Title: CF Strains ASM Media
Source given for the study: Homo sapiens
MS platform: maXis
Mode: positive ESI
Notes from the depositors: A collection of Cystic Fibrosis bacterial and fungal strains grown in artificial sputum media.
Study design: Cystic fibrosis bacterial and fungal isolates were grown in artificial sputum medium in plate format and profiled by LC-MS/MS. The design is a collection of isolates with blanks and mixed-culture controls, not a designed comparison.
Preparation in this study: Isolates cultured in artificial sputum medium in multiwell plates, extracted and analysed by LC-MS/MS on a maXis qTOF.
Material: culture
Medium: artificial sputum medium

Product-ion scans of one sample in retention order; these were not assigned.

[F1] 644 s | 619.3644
619.3646 [100.0] 616.4960 [13.4] 604.6091 [9.7] 595.0281 [8.7] 591.4791 [10.9] 560.5152 [10.5] 559.5317 [15.5] 539.9965 [18.4] 513.2060 [11.5] 430.2909 [14.0] 354.2199 [12.2] 301.1998 [11.8] 294.2475 [10.9] 290.0378 [11.8] 264.2708 [17.7] 236.2451 [11.1] 226.9464 [8.7] 205.1080 [12.6]

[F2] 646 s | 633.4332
633.4394 [100.0] 631.3896 [41.2] 630.6223 [17.6] 629.8588 [17.0] 577.3623 [31.2] 572.4326 [18.5] 521.3092 [28.2] 449.2739 [18.2] 347.2362 [16.7] 339.2923 [20.3] 304.2296 [20.3] 269.2587 [20.3] 265.2674 [22.7] 264.2691 [41.2] 209.1245 [19.4] 196.1075 [17.0] 177.1134 [19.7] 91.0528 [20.9]

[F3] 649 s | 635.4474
635.4435 [100.0] 633.6075 [7.8] 633.4305 [47.4] 633.1408 [5.4] 632.6064 [6.5] 574.4389 [5.0] 523.3199 [12.3] 522.3042 [11.6] 521.3712 [5.0] 521.3072 [11.8] 380.2800 [5.4] 318.9554 [5.1] 311.2971 [11.0] 283.2680 [8.6] 266.2752 [7.2] 264.2694 [11.1] 199.1759 [5.1] 91.0547 [5.8]

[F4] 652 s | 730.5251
730.5225 [100.0] 728.5118 [25.9] 727.9825 [17.2] 615.4998 [17.9] 592.5368 [16.0] 590.5338 [24.8] 589.5955 [14.6] 589.5214 [15.6] 543.0104 [14.2] 353.1658 [14.4] 333.1652 [14.2] 322.1978 [13.6] 235.1679 [14.0] 213.8423 [13.8] 193.1569 [14.0] 184.0735 [39.8] 157.1197 [13.5] 115.0751 [13.1]

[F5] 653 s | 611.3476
609.3381 [27.7] 609.2865 [10.8] 554.3895 [15.0] 553.3884 [53.9] 499.3103 [7.9] 314.1815 [14.4] 313.1808 [100.0] 312.3163 [8.3] 307.3130 [7.6] 284.2626 [12.2] 283.2704 [16.1] 263.2009 [13.9] 241.0688 [9.5] 223.0614 [19.3] 221.1358 [7.8] 197.0844 [9.0] 177.0898 [8.8] 87.0241 [8.3]

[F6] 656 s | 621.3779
619.3683 [33.3] 573.3602 [8.6] 558.4611 [7.1] 555.4046 [7.7] 554.3956 [20.6] 553.3901 [47.1] 539.9976 [8.0] 478.9872 [6.9] 393.9678 [9.7] 314.1850 [13.8] 313.1797 [100.0] 313.1392 [7.8] 312.8015 [7.5] 310.0268 [7.2] 291.2007 [7.9] 264.2699 [7.4] 263.1953 [10.0] 115.0710 [8.4]

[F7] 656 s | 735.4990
735.4988 [100.0] 733.5424 [12.6] 731.5188 [15.6] 623.3792 [14.0] 553.3844 [16.0] 308.2408 [13.6] 283.1231 [13.0] 281.1032 [12.6] 248.9134 [13.0] 234.0964 [12.6] 221.0828 [12.8] 209.1076 [24.5] 202.1820 [14.8] 193.0880 [23.0] 192.0701 [13.2] 184.0745 [83.8] 167.1136 [14.6] 150.0671 [15.2]

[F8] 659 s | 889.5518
889.5495 [100.0] 820.4942 [7.9] 788.7725 [7.9] 639.3586 [9.0] 572.4329 [10.7] 555.3879 [12.1] 553.4054 [16.1] 406.2547 [8.2] 356.2546 [8.1] 355.2835 [9.4] 331.3066 [11.5] 314.2056 [8.2] 314.1774 [9.1] 313.1740 [8.1] 226.9555 [9.4] 203.1286 [9.9] 177.1136 [9.3] 117.0926 [10.7]

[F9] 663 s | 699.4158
699.4152 [100.0] 694.8685 [3.7] 605.5561 [4.7] 577.5093 [3.9] 563.4984 [3.9] 520.5185 [3.7] 511.8204 [3.9] 378.3058 [3.8] 313.2374 [3.7] 236.1720 [4.0] 186.1302 [4.2] 184.9037 [3.5] 184.0726 [11.2] 166.1053 [3.7] 164.0058 [3.8] 124.0886 [4.2] 121.0971 [3.5] 87.0451 [8.0]

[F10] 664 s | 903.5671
903.5657 [100.0] 901.5884 [60.7] 815.5197 [12.4] 735.4948 [14.0] 720.4935 [14.5] 645.3287 [14.3] 642.9676 [12.6] 556.3956 [13.3] 546.3834 [12.4] 545.3663 [12.6] 414.2953 [13.1] 374.1455 [14.9] 216.9411 [12.9] 186.1221 [46.4] 175.1385 [28.1] 158.1030 [14.5] 117.0926 [16.3] 87.0445 [17.2]

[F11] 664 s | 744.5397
744.5374 [100.0] 742.5224 [23.1] 632.4149 [17.0] 604.5407 [18.7] 603.6129 [12.6] 603.5347 [31.6] 520.2980 [12.2] 438.8191 [12.0] 365.2365 [12.0] 279.0636 [13.8] 251.0882 [14.8] 190.8982 [14.6] 184.0754 [31.6] 169.0540 [13.2] 145.0830 [12.8] 133.1127 [15.8] 101.1095 [13.4] 62.9705 [12.0]

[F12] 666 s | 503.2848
503.2805 [100.0] 501.5287 [16.3] 501.3770 [10.3] 500.5163 [10.1] 473.3171 [12.5] 457.2717 [26.9] 454.2594 [9.9] 411.2418 [9.9] 399.2305 [10.9] 319.1861 [13.6] 310.1628 [10.1] 262.1530 [13.0] 229.7941 [12.1] 222.8623 [13.8] 177.1240 [12.3] 162.0691 [14.2] 159.1193 [13.8] 149.0191 [11.5]
